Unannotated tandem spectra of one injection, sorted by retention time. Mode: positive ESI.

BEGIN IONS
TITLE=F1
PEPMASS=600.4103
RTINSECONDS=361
236.149 74
237.153 7
400.269 12
418.279 100
419.283 21
430.280 5
495.330 24
496.331 14
514.338 21
515.342 7
523.328 15
524.325 5
564.393 15
565.391 4
582.401 14
583.400 5
598.394 15
600.410 26
END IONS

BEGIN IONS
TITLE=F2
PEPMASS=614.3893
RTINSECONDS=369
162.114 4
236.149 99
237.150 14
329.174 6
416.262 19
434.275 79
435.279 20
472.288 5
474.305 12
475.311 5
494.311 13
495.313 4
512.322 100
513.323 29
514.326 6
525.335 5
596.403 4
614.392 15
END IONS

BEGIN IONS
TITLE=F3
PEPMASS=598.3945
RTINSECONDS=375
162.113 4
236.150 87
237.151 13
290.160 15
404.266 10
416.262 4
430.279 8
513.334 5
580.384 14
598.395 100
END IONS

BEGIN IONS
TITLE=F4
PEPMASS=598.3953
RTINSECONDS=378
144.101 3
160.096 3
217.130 3
236.148 51
237.151 6
290.160 14
291.163 2
332.208 3
346.223 5
402.285 3
404.264 4
502.337 7
513.329 24
514.335 12
515.335 3
580.384 14
581.384 7
598.394 100
END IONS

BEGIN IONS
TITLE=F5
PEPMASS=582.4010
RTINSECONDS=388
236.149 32
237.152 4
347.258 4
479.337 10
495.331 100
496.335 31
497.338 5
523.326 27
524.330 8
538.410 8
564.388 4
582.401 13
END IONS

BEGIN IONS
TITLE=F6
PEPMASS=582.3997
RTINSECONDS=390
236.150 36
237.152 4
479.337 9
495.332 100
496.335 32
497.339 5
523.327 26
524.329 8
538.411 10
564.388 5
582.399 14
END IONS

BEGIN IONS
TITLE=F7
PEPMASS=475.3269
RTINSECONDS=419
144.101 4
236.149 100
237.152 16
239.236 4
313.273 19
456.370 11
472.364 15
473.366 8
END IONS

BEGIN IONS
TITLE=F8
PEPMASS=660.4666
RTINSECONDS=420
144.103 5
162.113 4
236.149 35
386.217 19
402.214 10
420.224 18
456.369 9
474.380 53
475.381 22
624.447 100
625.449 45
626.457 11
640.445 6
642.462 7
658.453 93
660.463 15
END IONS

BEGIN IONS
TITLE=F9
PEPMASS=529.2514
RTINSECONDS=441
198.974 100
216.985 15
435.189 22
436.194 4
437.202 8
527.233 7
529.251 41
END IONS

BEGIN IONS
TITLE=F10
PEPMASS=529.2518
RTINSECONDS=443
124.937 10
198.974 100
216.986 17
435.190 41
436.189 8
437.200 9
527.234 13
529.250 36
END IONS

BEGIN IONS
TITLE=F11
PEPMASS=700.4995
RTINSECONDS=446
144.099 4
236.149 20
313.273 3
444.266 6
456.370 7
462.269 17
474.378 43
475.380 15
476.395 3
601.265 7
610.396 6
666.495 18
667.510 4
682.489 10
683.490 5
697.471 6
698.481 18
700.497 100
END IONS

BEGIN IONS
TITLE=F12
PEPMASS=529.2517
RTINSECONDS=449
198.974 89
216.985 7
437.204 100
438.207 20
529.252 40
END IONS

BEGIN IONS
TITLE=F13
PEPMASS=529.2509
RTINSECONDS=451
198.974 78
216.983 8
437.205 100
438.206 19
529.250 44
END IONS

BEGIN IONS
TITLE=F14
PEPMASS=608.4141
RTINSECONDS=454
313.273 4
391.282 5
505.348 4
521.345 100
522.349 38
523.351 6
534.378 13
549.335 4
605.423 14
606.429 5
608.413 29
END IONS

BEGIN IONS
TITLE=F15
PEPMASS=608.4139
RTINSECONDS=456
521.344 100
522.347 44
523.352 5
534.377 15
605.425 6
608.410 26
END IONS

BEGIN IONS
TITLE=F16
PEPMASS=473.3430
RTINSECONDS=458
236.148 53
454.347 6
456.366 5
457.375 4
473.345 100
END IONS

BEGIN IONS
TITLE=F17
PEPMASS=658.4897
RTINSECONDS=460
144.101 2
162.115 2
236.150 17
237.148 2
313.277 5
402.251 8
403.255 2
420.261 16
421.264 2
456.367 8
474.378 30
475.384 11
476.388 2
529.253 4
601.260 6
602.261 3
656.479 3
658.490 100
END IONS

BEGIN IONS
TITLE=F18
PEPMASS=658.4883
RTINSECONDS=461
173.081 6
198.972 10
236.149 12
239.234 4
313.277 9
402.248 5
420.261 21
437.207 8
456.384 5
474.382 39
475.382 21
529.247 4
601.260 18
655.332 4
655.388 4
655.454 4
656.464 11
658.490 100
END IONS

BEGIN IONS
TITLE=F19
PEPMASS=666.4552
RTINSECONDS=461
313.273 10
437.200 9
483.369 4
529.253 6
563.392 10
579.388 100
580.391 39
581.392 7
601.261 9
622.463 4
666.456 32
END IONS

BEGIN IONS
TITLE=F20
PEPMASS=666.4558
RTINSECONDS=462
189.112 9
198.975 18
200.953 8
227.129 21
236.151 7
245.139 19
313.275 20
437.211 15
483.369 15
484.362 7
529.249 18
579.387 100
580.391 39
581.398 8
601.265 12
608.390 7
622.466 9
666.455 49
END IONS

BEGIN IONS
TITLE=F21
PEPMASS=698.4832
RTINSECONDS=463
109.101 1
144.102 4
162.113 2
236.150 18
237.155 2
442.246 5
456.366 6
457.375 2
460.255 26
461.258 6
474.379 35
475.383 8
476.383 2
497.312 2
583.246 2
696.470 2
696.504 2
698.485 100
END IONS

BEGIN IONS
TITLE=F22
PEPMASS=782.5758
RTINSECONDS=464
236.148 12
456.369 9
474.379 46
475.381 18
526.338 6
744.539 15
746.558 37
747.557 15
748.569 7
762.549 26
763.558 16
764.567 100
765.569 51
766.578 23
767.586 12
779.542 5
780.560 41
782.577 78
END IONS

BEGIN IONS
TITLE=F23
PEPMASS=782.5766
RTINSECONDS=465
236.151 11
474.380 49
475.383 14
526.330 7
744.539 17
745.550 12
746.559 41
747.557 20
748.565 7
762.551 40
763.555 19
764.566 100
765.568 51
766.582 41
767.588 13
779.549 10
780.563 40
782.575 75
END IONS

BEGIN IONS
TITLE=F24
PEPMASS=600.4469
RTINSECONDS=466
144.103 6
198.973 5
200.951 4
236.147 23
270.996 3
318.211 3
344.205 4
362.217 22
363.220 5
437.212 5
456.365 7
474.380 25
475.382 11
529.249 5
584.416 4
598.427 6
600.447 100
END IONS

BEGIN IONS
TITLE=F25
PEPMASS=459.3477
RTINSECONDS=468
95.086 7
121.099 5
133.100 9
145.103 6
157.100 11
159.114 6
179.105 7
185.132 5
371.182 6
381.279 6
399.290 100
400.293 32
459.343 19
END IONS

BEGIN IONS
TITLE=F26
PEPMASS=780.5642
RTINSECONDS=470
236.149 14
313.275 4
456.366 7
474.379 46
475.382 15
524.318 4
542.333 7
713.314 6
746.555 15
747.568 5
760.538 4
762.551 32
763.554 15
764.566 36
765.571 16
766.577 6
778.546 15
780.562 100
END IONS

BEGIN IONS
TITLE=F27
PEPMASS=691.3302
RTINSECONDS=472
153.052 5
227.088 13
313.275 8
465.320 100
466.324 30
467.330 5
691.333 10
END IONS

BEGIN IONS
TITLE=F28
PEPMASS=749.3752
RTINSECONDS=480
211.095 6
226.949 4
267.121 4
285.130 12
313.273 7
505.352 6
523.361 100
524.362 42
525.369 11
749.380 9
END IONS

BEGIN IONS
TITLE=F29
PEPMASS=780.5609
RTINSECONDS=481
236.148 26
313.275 9
456.367 13
474.381 65
475.384 18
736.566 8
744.536 9
746.554 17
748.570 9
760.534 19
761.535 11
762.548 44
763.557 29
764.565 57
765.569 26
766.583 13
778.547 71
780.560 100
END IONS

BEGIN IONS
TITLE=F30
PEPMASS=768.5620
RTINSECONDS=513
236.149 7
301.206 5
456.366 8
474.378 31
475.385 8
512.314 6
513.324 4
747.574 4
750.556 58
751.556 25
752.558 9
765.340 4
765.581 3
766.353 5
766.572 3
768.563 100
END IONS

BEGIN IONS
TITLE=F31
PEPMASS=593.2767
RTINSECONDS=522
184.890 4
533.251 19
534.256 10
591.267 7
591.350 4
593.275 100
END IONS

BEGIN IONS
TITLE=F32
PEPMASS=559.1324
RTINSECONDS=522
184.889 3
223.062 1
226.958 2
301.066 1
301.213 2
372.110 2
559.130 100
END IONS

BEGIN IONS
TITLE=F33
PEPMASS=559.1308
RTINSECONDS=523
184.889 4
226.952 2
242.854 2
287.008 2
301.064 2
377.208 2
559.132 100
END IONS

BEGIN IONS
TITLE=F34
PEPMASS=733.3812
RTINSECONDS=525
184.073 8
195.099 6
269.135 12
313.277 4
495.152 6
507.364 100
508.370 36
509.368 4
733.380 9
END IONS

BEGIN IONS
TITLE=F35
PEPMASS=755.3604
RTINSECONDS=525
184.072 3
217.084 2
270.991 2
313.275 2
499.125 8
500.126 2
501.124 2
531.364 7
583.253 23
584.256 7
585.248 2
753.494 2
755.360 100
END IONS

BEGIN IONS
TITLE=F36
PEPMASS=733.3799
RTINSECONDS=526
184.073 10
195.098 13
269.135 10
507.367 100
508.369 28
509.373 6
733.378 10
END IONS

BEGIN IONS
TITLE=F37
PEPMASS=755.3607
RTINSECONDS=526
184.068 2
270.988 5
499.121 9
500.123 2
583.254 24
584.258 8
585.258 3
755.362 100
END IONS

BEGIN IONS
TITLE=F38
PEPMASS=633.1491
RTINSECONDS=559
145.049 2
184.885 2
200.950 2
284.810 2
299.060 2
633.149 100
END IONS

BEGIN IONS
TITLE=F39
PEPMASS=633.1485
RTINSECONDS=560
184.890 8
284.819 5
633.150 100
END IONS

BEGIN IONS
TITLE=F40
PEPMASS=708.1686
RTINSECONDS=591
107.968 2
190.905 2
200.951 2
284.812 3
302.828 2
708.168 100
END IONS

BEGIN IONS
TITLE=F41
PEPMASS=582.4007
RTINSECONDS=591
80.948 8
184.887 10
347.096 5
582.402 100
END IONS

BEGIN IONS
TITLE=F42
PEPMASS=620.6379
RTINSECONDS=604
184.890 5
284.815 9
289.945 7
290.926 6
331.954 13
351.960 11
353.957 5
393.971 22
413.977 15
415.972 14
455.986 13
457.982 6
475.992 23
477.988 39
478.986 5
540.006 100
541.009 11
558.018 31
END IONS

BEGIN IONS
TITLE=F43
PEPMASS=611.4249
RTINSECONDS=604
184.887 7
282.817 5
284.819 11
342.770 5
609.340 7
611.424 100
END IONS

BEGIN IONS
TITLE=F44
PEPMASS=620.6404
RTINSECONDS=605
184.890 6
284.814 9
287.948 6
289.941 6
291.939 6
331.953 13
351.959 7
393.971 31
413.977 17
415.969 12
455.987 20
457.983 9
475.992 19
477.989 42
478.987 6
540.007 100
541.010 13
558.015 31
END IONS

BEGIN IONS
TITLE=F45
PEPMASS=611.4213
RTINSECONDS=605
107.966 8
184.890 6
216.922 6
284.811 9
352.801 6
609.339 26
611.424 100
END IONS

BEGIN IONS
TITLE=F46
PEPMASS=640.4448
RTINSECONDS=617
80.948 6
107.967 4
138.907 3
162.907 10
184.891 3
284.809 8
285.814 3
640.444 100
END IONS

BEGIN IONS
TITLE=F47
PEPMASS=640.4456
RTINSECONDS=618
138.907 7
162.907 9
284.814 12
285.813 4
640.444 100
END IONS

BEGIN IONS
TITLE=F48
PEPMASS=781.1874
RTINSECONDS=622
107.967 2
167.054 1
190.904 2
206.892 1
218.922 1
225.061 1
284.813 4
342.774 5
352.804 2
355.066 2
356.070 1
357.066 2
359.033 1
400.735 2
781.187 100
END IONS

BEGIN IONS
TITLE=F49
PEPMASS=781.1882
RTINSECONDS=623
82.945 3
107.966 5
216.926 3
226.952 3
284.815 10
285.004 3
285.811 2
342.770 7
344.765 4
347.090 3
357.066 3
781.188 100
END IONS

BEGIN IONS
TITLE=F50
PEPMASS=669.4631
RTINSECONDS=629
90.977 3
162.909 7
165.925 3
190.901 4
284.811 33
285.815 5
286.816 5
302.827 6
669.464 100
END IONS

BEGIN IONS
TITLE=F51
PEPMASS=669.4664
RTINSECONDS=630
200.950 5
216.924 5
226.955 7
284.813 52
285.814 17
302.824 7
342.774 5
669.466 100
END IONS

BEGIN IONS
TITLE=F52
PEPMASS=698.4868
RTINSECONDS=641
90.976 9
158.963 14
184.889 5
190.902 26
191.903 11
192.902 5
226.954 15
698.486 100
END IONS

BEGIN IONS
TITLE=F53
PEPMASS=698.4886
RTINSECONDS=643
90.977 7
158.963 11
190.901 28
191.902 5
192.900 5
200.951 4
226.952 31
671.382 4
698.484 100
END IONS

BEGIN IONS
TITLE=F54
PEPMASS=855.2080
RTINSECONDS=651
80.948 4
90.978 6
158.964 9
216.923 37
218.922 5
226.952 47
352.898 6
355.066 9
855.206 100
END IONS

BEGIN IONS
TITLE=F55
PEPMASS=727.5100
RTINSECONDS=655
90.978 10
158.963 43
216.924 20
218.918 8
226.951 56
252.876 6
284.814 6
352.799 7
685.438 16
686.441 7
727.506 100
END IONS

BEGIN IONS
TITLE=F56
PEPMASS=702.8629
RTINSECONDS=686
90.977 10
158.963 27
226.951 100
294.936 5
362.924 13
END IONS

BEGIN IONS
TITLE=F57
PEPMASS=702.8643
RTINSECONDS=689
90.977 6
158.964 34
226.951 100
227.956 4
294.940 8
362.928 17
430.909 6
END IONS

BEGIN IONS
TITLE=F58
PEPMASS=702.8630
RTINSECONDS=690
90.977 9
158.963 30
226.951 100
227.956 5
294.940 6
362.926 13
430.913 5
END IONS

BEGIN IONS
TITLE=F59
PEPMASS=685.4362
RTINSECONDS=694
90.976 1
158.964 2
216.923 1
226.951 3
243.941 1
685.437 100
END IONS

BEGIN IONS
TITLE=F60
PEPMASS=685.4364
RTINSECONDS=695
90.977 1
158.964 2
216.922 1
226.951 3
685.437 100
END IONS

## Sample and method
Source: Ulva
Acquired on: maXis
Preparation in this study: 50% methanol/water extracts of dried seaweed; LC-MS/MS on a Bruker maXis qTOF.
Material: seaweed thallus
Extract: 50% methanol/water
Title: Macroalgae samples from Kona, HI
